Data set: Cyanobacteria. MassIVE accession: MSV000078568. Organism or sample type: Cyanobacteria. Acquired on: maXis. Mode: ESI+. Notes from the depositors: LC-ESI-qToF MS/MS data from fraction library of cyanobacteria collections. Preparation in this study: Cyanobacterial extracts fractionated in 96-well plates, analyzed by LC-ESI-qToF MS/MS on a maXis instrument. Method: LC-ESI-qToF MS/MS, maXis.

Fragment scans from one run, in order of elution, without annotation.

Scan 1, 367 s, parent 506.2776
214.0843 13; 340.1332 12; 344.2200 27; 364.1630 25; 365.1678 20; 366.1562 24; 367.1794 13; 371.2366 16; 450.2375 25; 470.2890 100; 471.2923 39; 473.2321 12; 503.2372 30; 504.2502 32

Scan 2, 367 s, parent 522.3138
135.1176 33; 138.1436 21; 169.0877 29; 176.0690 38; 205.1565 44; 223.0962 31; 247.1051 22; 320.1436 22; 406.1863 100; 407.1819 40; 439.3562 29; 440.3511 23; 519.2864 31; 520.2125 26

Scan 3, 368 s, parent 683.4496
135.0073 42; 159.1226 43; 173.1432 44; 207.1364 40; 217.1059 46; 219.1362 39; 246.1148 41; 247.2052 45; 412.7497 51; 417.1263 41; 423.2239 100; 553.2190 40; 606.3484 40; 681.3450 58

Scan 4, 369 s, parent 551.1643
121.0253 31; 192.0122 38; 203.9941 49; 313.1264 31; 323.1754 35; 419.9161 34; 421.7509 37; 421.9142 43; 426.1985 41; 440.2116 58; 471.1688 41; 504.1470 35; 537.5026 31; 548.3150 100

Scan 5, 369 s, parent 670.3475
281.1376 57; 390.2560 100; 411.2392 99; 441.2702 66; 477.2829 77; 542.2161 58; 558.2418 55; 564.2938 56; 586.2358 55; 634.3120 86; 634.3571 66; 652.3206 56; 667.2732 59; 668.3221 73

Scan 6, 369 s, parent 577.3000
133.0979 12; 156.8895 11; 189.1596 10; 210.1476 43; 233.1902 11; 301.1441 100; 302.1498 18; 314.2927 13; 409.0599 12; 485.1034 11; 497.3619 44; 498.3637 12; 575.3158 12; 577.2971 30

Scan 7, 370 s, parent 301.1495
105.0687 84; 119.0830 93; 131.0803 100; 133.0997 73; 141.0717 73; 147.1142 89; 162.1434 81; 175.1427 78; 183.1161 79; 201.1279 70; 265.1909 70; 283.2122 72; 285.2098 99; 285.2307 80

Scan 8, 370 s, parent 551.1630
160.0451 27; 192.0074 36; 212.1196 24; 271.0772 34; 281.1429 33; 421.9269 31; 425.1877 36; 426.2000 25; 439.2023 40; 472.1671 28; 504.1465 28; 517.3370 23; 548.2998 100; 549.3062 46

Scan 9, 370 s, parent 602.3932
100.1160 10; 207.0994 8; 248.1254 31; 249.1250 15; 301.1387 12; 306.1246 9; 325.1815 9; 325.2425 8; 348.1779 100; 349.1826 16; 349.2481 8; 433.2433 7; 465.7666 8; 475.2740 19

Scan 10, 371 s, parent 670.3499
281.1350 100; 299.1474 74; 359.2167 58; 375.2120 48; 390.2598 76; 409.1877 47; 411.2302 80; 412.2368 63; 477.2900 51; 504.2542 60; 558.2386 64; 634.3156 50; 634.3541 47; 636.3184 49

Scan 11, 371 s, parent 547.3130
109.0711 41; 140.1104 66; 190.0826 83; 201.9962 47; 279.1284 100; 280.1516 67; 417.9284 92; 419.9317 43; 421.9163 43; 439.2017 79; 440.2007 55; 471.1619 49; 491.2310 47; 504.1461 53

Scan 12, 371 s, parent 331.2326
125.0592 71; 174.9912 68; 179.1474 71; 197.0130 69; 223.1569 62; 231.0263 67; 238.0488 68; 240.2678 71; 263.2248 68; 273.1909 64; 280.1497 65; 287.2029 69; 291.0796 64; 329.2500 100

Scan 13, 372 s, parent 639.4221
110.0330 31; 191.0680 64; 192.0644 37; 200.0964 34; 248.0348 34; 301.1427 100; 325.1808 40; 331.2284 52; 359.2186 54; 359.2648 36; 360.2109 45; 362.2333 36; 366.1757 32; 376.1868 32

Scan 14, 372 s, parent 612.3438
161.1315 13; 216.0957 29; 260.0980 15; 266.0693 12; 301.1395 94; 303.2052 16; 331.2234 100; 332.2332 44; 333.1869 14; 333.2290 24; 335.1361 12; 335.1798 12; 337.2348 30; 338.2297 13

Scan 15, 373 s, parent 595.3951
146.0326 37; 186.0884 36; 201.0515 38; 301.1360 80; 302.1487 33; 317.1213 50; 319.1345 37; 319.2213 100; 341.1944 37; 360.3063 32; 436.1757 33; 531.1608 37; 555.8237 34; 592.7191 42

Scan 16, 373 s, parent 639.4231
116.9950 20; 191.0668 47; 211.1410 20; 226.9527 20; 245.1199 18; 277.1372 18; 301.1436 82; 302.1477 64; 331.2288 33; 341.1956 22; 359.2192 100; 360.2310 29; 361.2278 25; 363.2177 22

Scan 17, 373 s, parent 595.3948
109.0584 53; 196.1229 44; 226.1143 44; 248.2163 55; 289.2288 49; 301.1347 91; 317.1114 100; 317.2057 47; 318.1313 51; 409.2063 46; 415.1293 42; 509.2633 43; 515.1708 44; 562.3335 56

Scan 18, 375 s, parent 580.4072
166.0859 5; 167.9526 6; 177.0659 6; 208.1342 8; 210.1490 72; 211.1536 17; 235.1143 5; 301.1411 100; 302.1482 22; 319.1612 5; 340.3318 5; 371.2540 5; 497.3519 6; 577.2552 7

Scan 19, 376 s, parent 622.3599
180.9627 38; 245.1392 40; 287.1120 40; 290.1851 32; 355.1672 100; 357.2019 37; 387.2368 41; 434.2190 31; 496.1466 47; 497.4680 35; 508.1609 40; 579.2933 39; 619.3572 63; 620.3448 45

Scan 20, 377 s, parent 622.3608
134.0972 18; 244.1393 17; 247.1367 17; 266.1063 26; 290.1725 55; 350.1718 13; 355.1620 100; 356.1694 14; 369.1822 12; 387.2310 31; 482.2267 32; 501.1487 12; 523.2791 15; 524.2833 15

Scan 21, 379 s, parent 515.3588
147.0853 7; 223.0649 7; 271.2151 8; 276.1846 13; 277.2006 8; 288.9251 9; 297.1459 8; 341.7133 7; 357.1643 8; 388.2458 100; 389.2453 23; 402.2592 19; 403.2650 13; 513.1681 10

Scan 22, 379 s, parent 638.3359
206.9306 4; 247.1305 4; 295.7928 4; 307.2405 4; 314.1854 4; 327.2226 4; 331.1751 4; 331.2245 100; 332.2280 23; 333.2387 6; 372.0854 4; 386.2241 3; 403.1950 3; 535.7427 4

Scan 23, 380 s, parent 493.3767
113.0607 75; 114.0629 20; 127.0768 26; 212.0883 18; 236.2075 18; 268.1118 17; 363.2982 17; 367.2953 20; 381.3101 100; 382.3120 28; 407.2938 22; 461.3361 74; 462.3375 20; 463.3449 18

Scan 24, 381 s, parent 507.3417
138.0382 60; 171.0602 99; 189.0881 55; 198.1366 57; 202.0765 56; 236.2468 100; 248.1536 84; 264.1125 56; 294.1075 57; 327.0704 55; 336.1890 58; 370.1220 56; 390.1386 60; 408.2354 56

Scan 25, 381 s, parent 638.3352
170.9744 2; 287.1988 2; 330.2153 2; 331.2245 100; 332.2271 23; 333.2313 5; 361.2013 2; 390.1465 2; 463.1929 2; 635.4594 2

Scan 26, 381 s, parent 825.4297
243.1087 5; 328.0822 5; 388.2422 28; 389.1686 5; 389.2491 15; 402.2571 6; 406.1632 5; 515.3445 100; 515.4193 5; 516.3504 53; 517.3461 9; 518.3569 7; 655.6166 5; 821.4222 6

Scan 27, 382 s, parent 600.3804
134.0979 7; 222.1843 5; 244.1336 100; 245.1355 20; 250.1747 7; 268.1914 4; 331.2239 10; 348.1771 4; 357.2374 34; 358.2408 7; 359.2429 4; 511.3175 6; 512.3241 5; 597.3784 4

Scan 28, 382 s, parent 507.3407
175.0171 63; 219.0976 67; 248.1519 100; 250.1413 69; 276.1808 62; 303.1767 60; 306.1248 63; 336.1964 60; 354.1956 60; 416.2187 60; 421.2086 95; 439.3219 79; 476.2659 63; 504.3038 79

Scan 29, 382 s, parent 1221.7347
147.0150 3; 163.0715 2; 411.1179 2; 443.0995 2; 463.2872 2; 516.3408 3; 520.3175 3; 543.5701 3; 622.3458 100; 622.8621 2; 623.3472 33; 624.3512 16; 625.3731 3; 1021.4829 2

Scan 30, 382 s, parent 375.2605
105.0711 52; 141.0723 59; 147.1115 57; 191.1042 56; 258.1843 80; 269.1379 60; 272.1686 66; 279.2475 60; 284.2598 68; 289.1496 77; 325.1844 57; 331.2328 100; 332.2938 54; 372.2788 70

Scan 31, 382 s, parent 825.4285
139.1109 5; 254.9500 6; 343.1850 5; 388.2459 26; 389.2481 7; 405.1736 6; 446.4980 6; 507.1632 8; 514.2422 11; 515.3411 100; 516.3466 42; 517.2513 8; 517.3502 7; 522.3098 7

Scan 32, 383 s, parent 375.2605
123.0981 77; 135.1254 44; 180.1153 52; 215.1116 44; 258.1850 42; 272.1988 44; 289.1426 44; 295.1630 46; 296.1677 67; 307.1541 59; 331.2145 75; 332.2267 100; 343.3221 51; 372.2904 54

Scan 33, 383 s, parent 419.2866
92.0013 70; 112.0457 95; 149.0315 70; 159.1178 78; 170.1513 66; 221.1051 61; 227.1960 77; 283.2417 58; 289.1602 84; 293.1334 100; 295.1088 70; 304.0475 61; 339.1767 65; 417.3707 67

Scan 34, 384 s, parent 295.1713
105.0694 28; 108.0906 31; 149.0235 94; 158.9697 27; 160.1333 73; 171.1076 36; 184.1452 29; 186.2189 29; 207.0485 31; 233.0446 30; 237.1963 31; 279.2351 30; 280.2331 40; 293.2468 100

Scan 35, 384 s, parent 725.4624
100.1148 21; 331.2219 100; 332.2357 41; 397.2131 20; 415.2274 21; 419.1895 34; 421.2256 25; 515.3093 24; 597.2814 23; 599.3338 29; 612.3577 56; 613.3546 44; 614.3715 25; 705.4729 22

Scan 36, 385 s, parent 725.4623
185.0937 20; 220.0921 26; 222.1099 21; 316.1327 20; 331.2241 94; 332.2310 31; 341.1722 27; 375.2485 37; 413.2913 42; 419.1818 59; 475.2942 21; 612.3606 100; 613.3694 36; 722.3189 26

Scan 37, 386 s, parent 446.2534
130.0718 73; 133.1024 72; 135.0350 70; 188.1102 68; 228.1292 73; 229.1159 93; 231.1651 82; 278.1152 100; 280.1127 79; 319.1216 69; 372.6566 84; 426.7456 80; 429.7386 73; 444.3037 86

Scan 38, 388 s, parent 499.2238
97.0158 33; 180.1006 43; 193.1617 29; 244.1531 28; 246.1311 60; 251.2001 27; 263.1577 63; 264.1437 58; 354.1927 85; 355.1915 32; 358.0895 27; 387.2458 100; 388.2469 45; 466.3211 67

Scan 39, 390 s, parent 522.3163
246.1288 14; 263.1585 28; 265.1679 12; 266.1324 16; 336.1358 23; 350.1582 13; 370.2297 12; 383.1736 16; 384.1568 12; 387.2490 13; 406.1843 31; 407.1973 13; 520.2399 100; 520.3389 18

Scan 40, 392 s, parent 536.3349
201.9939 29; 203.9944 25; 237.1120 9; 278.0920 9; 278.1342 9; 280.1516 22; 334.1684 14; 381.9742 35; 383.9669 14; 392.1580 9; 420.1977 100; 421.2057 36; 422.2131 10; 534.3079 9

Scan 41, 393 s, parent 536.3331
176.0699 8; 183.0989 11; 201.9952 12; 203.9942 8; 280.1550 18; 334.1614 8; 335.1735 9; 367.1586 8; 374.1895 8; 381.9676 20; 383.9703 16; 420.1996 100; 421.2000 29; 518.2981 10

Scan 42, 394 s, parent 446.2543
134.1003 48; 143.0951 55; 149.0215 45; 161.0961 87; 161.1389 45; 177.1767 51; 178.1233 47; 187.1471 54; 210.0064 48; 227.1175 50; 235.1382 49; 271.1783 54; 331.2212 50; 410.2624 100

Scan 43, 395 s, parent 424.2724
119.0851 5; 133.1011 16; 143.0844 8; 161.0958 16; 178.1214 6; 196.0891 11; 197.0716 49; 198.0748 23; 199.0698 19; 214.1002 15; 392.2358 100; 393.2385 29; 394.2336 27; 421.2070 5

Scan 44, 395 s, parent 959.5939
237.1085 4; 278.1369 4; 367.1544 5; 420.1996 85; 421.1982 17; 422.2028 6; 446.2408 100; 447.2463 30; 448.2384 51; 449.2441 7; 518.3072 9; 536.3182 99; 537.3185 27; 538.3328 12

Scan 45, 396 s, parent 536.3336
176.0668 5; 183.0997 3; 237.1104 6; 278.1342 4; 280.1525 12; 334.1611 2; 335.1697 3; 336.1761 2; 367.1622 3; 374.1904 3; 420.1992 100; 421.2018 26; 422.2030 4; 518.3068 5

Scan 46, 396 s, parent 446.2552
92.8657 30; 96.0872 29; 105.0701 30; 119.0829 29; 134.1049 29; 148.1267 26; 161.0963 100; 178.1221 51; 179.0805 27; 253.0477 29; 375.2495 41; 410.2623 87; 411.2776 30; 430.7246 27

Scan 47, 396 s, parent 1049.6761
181.0720 3; 237.1131 3; 279.1038 3; 280.1501 3; 392.2065 3; 420.1985 53; 421.2017 21; 422.2142 3; 518.3025 4; 519.3107 3; 520.3386 3; 536.3185 100; 537.3211 29; 538.3257 5

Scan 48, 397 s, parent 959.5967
237.1113 6; 278.1387 5; 334.1654 5; 420.1990 84; 421.2028 15; 422.1980 4; 446.2420 100; 447.2455 21; 448.2404 37; 449.2415 13; 518.3051 6; 536.3182 87; 537.3221 30; 538.3245 5

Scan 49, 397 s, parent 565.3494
135.0858 49; 372.2975 55; 373.2890 50; 386.2584 48; 416.2831 100; 448.1976 63; 449.1955 85; 452.2472 53; 497.3246 54; 513.3167 49; 529.3578 87; 530.3614 72; 563.2916 50; 563.3823 67

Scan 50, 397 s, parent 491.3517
153.1344 10; 218.1064 10; 236.1583 12; 265.1454 73; 267.0988 10; 277.1935 10; 281.1424 10; 283.1591 100; 284.2196 11; 287.1518 16; 301.1696 40; 302.1741 11; 488.2935 11; 489.1600 10

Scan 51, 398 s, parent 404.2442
105.0712 76; 134.9609 53; 149.1307 100; 156.0903 53; 156.9964 62; 216.0428 67; 233.1512 53; 271.1702 88; 278.2410 58; 280.1291 58; 283.2612 62; 296.1342 57; 324.1197 68; 396.1739 55

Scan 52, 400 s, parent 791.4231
256.1714 36; 267.0891 38; 284.2164 35; 328.2268 31; 329.2311 34; 341.2167 100; 342.2171 51; 375.2017 31; 375.2580 42; 396.1466 35; 407.1853 81; 426.1828 34; 473.1666 89; 592.7286 38

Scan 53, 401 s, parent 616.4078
111.0432 11; 128.0603 11; 166.1678 11; 262.1425 24; 263.1569 10; 331.2253 100; 332.2286 15; 376.2082 26; 377.2121 17; 379.1521 10; 435.1857 23; 489.3005 15; 534.9960 11; 613.3281 20

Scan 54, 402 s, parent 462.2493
99.0485 67; 155.1127 67; 157.1012 64; 174.0882 96; 257.1052 68; 292.1548 89; 300.2362 72; 317.1770 67; 324.9012 100; 378.7144 73; 382.6814 65; 449.1379 74; 460.1951 67; 460.2783 73

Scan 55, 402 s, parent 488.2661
124.1374 67; 186.1426 53; 187.1085 54; 192.1017 100; 197.1188 56; 209.1367 64; 221.1669 52; 224.1979 53; 358.1907 62; 368.1654 62; 387.0682 54; 434.1792 61; 452.2755 80; 454.7841 66

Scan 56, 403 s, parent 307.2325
112.9932 22; 121.0636 23; 156.0013 21; 172.0979 23; 179.1048 25; 225.0989 22; 233.0841 24; 239.0660 21; 261.2179 23; 281.9241 22; 287.0513 22; 288.2390 23; 305.1621 100; 305.2199 28

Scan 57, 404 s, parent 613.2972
66.9957 6; 120.0469 6; 223.0946 10; 227.2171 6; 232.1314 6; 246.0371 6; 262.1389 11; 331.2242 100; 332.2301 25; 368.1745 9; 376.2122 9; 379.1619 8; 610.2943 7; 610.3922 9

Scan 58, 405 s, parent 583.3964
199.0569 100; 200.0618 26; 272.9315 22; 297.1861 29; 307.1710 17; 323.1939 17; 327.1768 38; 328.1856 26; 331.2276 53; 345.1866 20; 410.1800 26; 417.4727 22; 504.1593 17; 581.2397 19

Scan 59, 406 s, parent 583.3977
195.1216 21; 199.0600 100; 200.0573 32; 226.9574 26; 238.7985 23; 327.1779 77; 328.1787 47; 331.2200 31; 350.2798 24; 363.1711 22; 376.0639 26; 381.1659 21; 456.2710 22; 581.3730 38

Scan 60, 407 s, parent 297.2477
95.0895 52; 121.1042 56; 123.1202 57; 150.0339 56; 171.0972 62; 173.1278 67; 185.1482 56; 215.0620 56; 243.2056 57; 251.1972 100; 254.1159 54; 256.0477 62; 257.2684 59; 275.2566 57

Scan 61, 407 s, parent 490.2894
138.0338 21; 211.1499 22; 239.1088 18; 257.1149 20; 265.1486 18; 365.1344 18; 391.1971 22; 419.1808 18; 430.2582 100; 430.3495 26; 431.2567 25; 453.3898 22; 466.7113 20; 487.1908 24

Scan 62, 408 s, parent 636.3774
101.0044 46; 259.1798 37; 280.1329 37; 285.2304 46; 290.1728 40; 295.0607 42; 331.2262 100; 362.9167 71; 369.1822 44; 370.1878 69; 408.2635 46; 430.2669 37; 435.7562 40; 611.1786 48

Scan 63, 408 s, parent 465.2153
138.0361 39; 165.0575 65; 180.0828 32; 191.0797 51; 192.0881 49; 206.1001 34; 214.1583 38; 218.0961 38; 232.1179 34; 246.1324 39; 247.1361 100; 248.1392 37; 278.1055 54; 326.1054 48

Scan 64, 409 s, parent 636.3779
109.0980 40; 127.0783 48; 139.0805 40; 174.0370 45; 204.1749 45; 225.0994 42; 255.1217 45; 273.1127 60; 281.1359 69; 369.1738 100; 370.2032 72; 371.1771 45; 512.2310 57; 633.2604 61

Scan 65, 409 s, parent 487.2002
115.0771 26; 123.1221 22; 165.0899 20; 180.0349 18; 194.1194 18; 288.1606 23; 326.6788 26; 328.1763 23; 376.7348 20; 379.1985 24; 408.2704 33; 430.2539 100; 431.2606 45; 485.3461 23

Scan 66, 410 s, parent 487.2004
151.0564 39; 153.0558 39; 247.1334 49; 258.1975 37; 357.1564 37; 408.2752 50; 409.2896 47; 415.1460 37; 430.2551 100; 431.2534 47; 432.3286 42; 442.1986 37; 456.7128 38; 485.3114 40

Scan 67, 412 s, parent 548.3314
194.0770 94; 244.1028 41; 308.1438 100; 309.1541 78; 324.1451 54; 344.2220 66; 362.2319 78; 374.7105 38; 380.1656 45; 458.2826 61; 459.2909 41; 530.3051 39; 545.2084 52; 546.3415 67

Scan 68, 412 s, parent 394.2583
131.0881 70; 135.1114 64; 161.0659 93; 163.1149 77; 163.1454 81; 169.0009 67; 235.1295 100; 245.1398 64; 245.1732 71; 245.2293 87; 251.2000 70; 269.1807 67; 292.1870 67; 324.1131 67

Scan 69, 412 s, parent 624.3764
109.0627 31; 135.0952 29; 201.1250 30; 210.1492 100; 217.0473 29; 226.1415 29; 266.1094 44; 301.1541 29; 301.2133 42; 331.2198 61; 345.2474 56; 355.1663 58; 498.2411 41; 580.8452 31

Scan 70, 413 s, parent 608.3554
255.1202 16; 255.1621 9; 309.1287 33; 309.2080 9; 319.2180 12; 321.2471 10; 322.1837 10; 350.1533 11; 352.1718 12; 492.2223 100; 493.2189 32; 494.2127 10; 577.4069 10; 600.7819 10

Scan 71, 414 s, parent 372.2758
117.0690 31; 144.1086 34; 144.1359 34; 150.1434 36; 157.1014 33; 165.0926 31; 175.1570 34; 228.1465 53; 229.1380 63; 230.1486 56; 231.1368 72; 246.1614 100; 329.1576 32; 331.2218 39

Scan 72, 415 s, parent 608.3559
176.0667 9; 255.1213 12; 309.1340 10; 314.7096 7; 315.1674 12; 321.2425 9; 329.2013 7; 352.1726 25; 353.1742 7; 439.1739 9; 446.2111 9; 492.2185 100; 493.2218 23; 606.3149 8

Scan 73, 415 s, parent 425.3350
97.0708 33; 185.1402 32; 225.1468 34; 234.0359 32; 253.1473 42; 253.1792 57; 282.2166 52; 295.2038 33; 323.2173 100; 324.2231 45; 345.2370 66; 392.2145 36; 407.3126 78; 411.3290 38

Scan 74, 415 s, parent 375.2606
95.0877 65; 105.0655 76; 213.1293 55; 229.1616 81; 233.0509 47; 261.9517 55; 263.1670 49; 309.2095 57; 315.1634 100; 321.2440 48; 332.3094 57; 348.2797 55; 372.2652 48; 373.2339 74

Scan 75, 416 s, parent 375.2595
113.9767 42; 161.9967 49; 173.0573 45; 191.1874 49; 197.1362 46; 246.0280 46; 252.1601 46; 299.1996 75; 315.1640 100; 357.1647 45; 373.1342 43; 373.2657 54; 373.3084 43; 373.3532 46

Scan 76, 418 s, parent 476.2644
121.0691 13; 166.0296 11; 176.0666 17; 179.1111 11; 188.1050 11; 199.0528 11; 263.1556 10; 324.1348 10; 335.6940 10; 336.9406 11; 366.1875 12; 461.2138 10; 473.2326 11; 476.2607 100

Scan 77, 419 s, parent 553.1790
147.1140 52; 189.1814 51; 192.0075 76; 195.1797 57; 273.2267 52; 274.0843 69; 302.1167 54; 327.9926 53; 345.2523 56; 373.1562 58; 428.2102 55; 441.2154 62; 511.3897 53; 551.3414 100

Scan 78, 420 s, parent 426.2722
106.0792 38; 147.0852 36; 147.1286 40; 155.0708 36; 171.0814 35; 175.1596 40; 323.2227 68; 345.2413 100; 346.2421 44; 347.2515 36; 393.2775 46; 407.3201 71; 423.2517 44; 423.3193 46

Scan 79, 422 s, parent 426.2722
117.0964 69; 135.1138 98; 186.9580 64; 205.0744 60; 218.1097 63; 227.1270 71; 288.1814 78; 288.9190 69; 313.1019 64; 343.2188 65; 345.2312 60; 345.2586 100; 359.1406 60; 424.2346 67

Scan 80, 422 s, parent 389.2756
149.0248 30; 167.0308 33; 179.0675 100; 208.1886 28; 256.2577 30; 275.1541 28; 304.1827 31; 309.2101 28; 311.2003 40; 317.2002 35; 319.1682 28; 321.2650 38; 327.2403 39; 387.2542 42

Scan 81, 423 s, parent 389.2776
121.9925 78; 125.0793 100; 149.0291 78; 151.0713 89; 167.0078 83; 167.0412 87; 195.9952 81; 197.1316 73; 309.2138 76; 311.2057 73; 319.1556 76; 343.2080 75; 357.0966 81; 387.1904 76

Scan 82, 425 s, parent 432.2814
107.0876 15; 121.9726 13; 142.0867 50; 158.9670 13; 241.2175 13; 291.1744 18; 295.2042 12; 350.2680 43; 351.2720 19; 372.2532 100; 373.2492 26; 429.3278 21; 430.2467 73; 430.3887 32

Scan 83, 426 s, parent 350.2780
98.0964 43; 114.9490 44; 151.1125 44; 155.1399 47; 184.9637 56; 230.9079 45; 251.2028 43; 259.0738 44; 270.3109 42; 280.1658 53; 291.1654 47; 297.1623 42; 307.1361 100; 309.1778 69

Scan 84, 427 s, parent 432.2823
98.0945 12; 142.0871 12; 143.0738 8; 226.9460 14; 294.2433 9; 311.2924 20; 350.2670 21; 351.2635 13; 351.2763 10; 372.2518 100; 373.2541 28; 388.2041 11; 430.2318 9; 430.3866 23

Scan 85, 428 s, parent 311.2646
99.0465 24; 121.0602 24; 130.9991 25; 160.1329 26; 198.0388 23; 207.0933 33; 270.3142 24; 277.1638 27; 288.6945 28; 289.1883 24; 291.1606 24; 308.7481 28; 309.2002 100; 309.2435 40

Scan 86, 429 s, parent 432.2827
112.0306 7; 132.9577 7; 142.0913 13; 158.9664 7; 247.1267 7; 265.1857 8; 308.2423 7; 315.6763 7; 319.1355 8; 350.2658 23; 354.1955 8; 372.2516 100; 373.2524 28; 430.3885 20

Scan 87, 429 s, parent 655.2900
297.1775 65; 311.2623 44; 364.1724 72; 365.1646 100; 370.2684 90; 506.2285 53; 550.2482 44; 564.2219 67; 577.2483 100; 578.2551 56; 591.2313 54; 637.2650 84; 638.2958 44; 653.3031 55

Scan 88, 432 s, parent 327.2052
131.0608 20; 141.1293 21; 151.1739 22; 194.0753 26; 194.1151 22; 217.1931 28; 230.1261 24; 235.2056 21; 267.2748 22; 285.2789 52; 299.2447 19; 308.2522 100; 309.2696 22; 325.1602 21

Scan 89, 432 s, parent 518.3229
159.0198 47; 176.0693 56; 177.0642 53; 181.0723 67; 183.0938 48; 279.1388 92; 280.1486 100; 286.0947 49; 348.3350 53; 364.1715 97; 376.2123 80; 438.7851 50; 477.3379 73; 516.7805 56

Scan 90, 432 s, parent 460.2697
145.1062 26; 161.1013 26; 163.1481 28; 185.0804 26; 199.1521 48; 231.2047 30; 247.1022 31; 258.1273 32; 297.2589 28; 326.2263 36; 374.2142 28; 419.1200 27; 458.2479 28; 458.3232 100

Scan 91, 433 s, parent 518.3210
110.0780 54; 145.0773 53; 183.0618 61; 223.0768 49; 237.0816 54; 280.0919 74; 344.9104 60; 364.1057 68; 367.0818 51; 376.1270 53; 444.2146 50; 477.2362 100; 478.2473 59; 501.6633 62
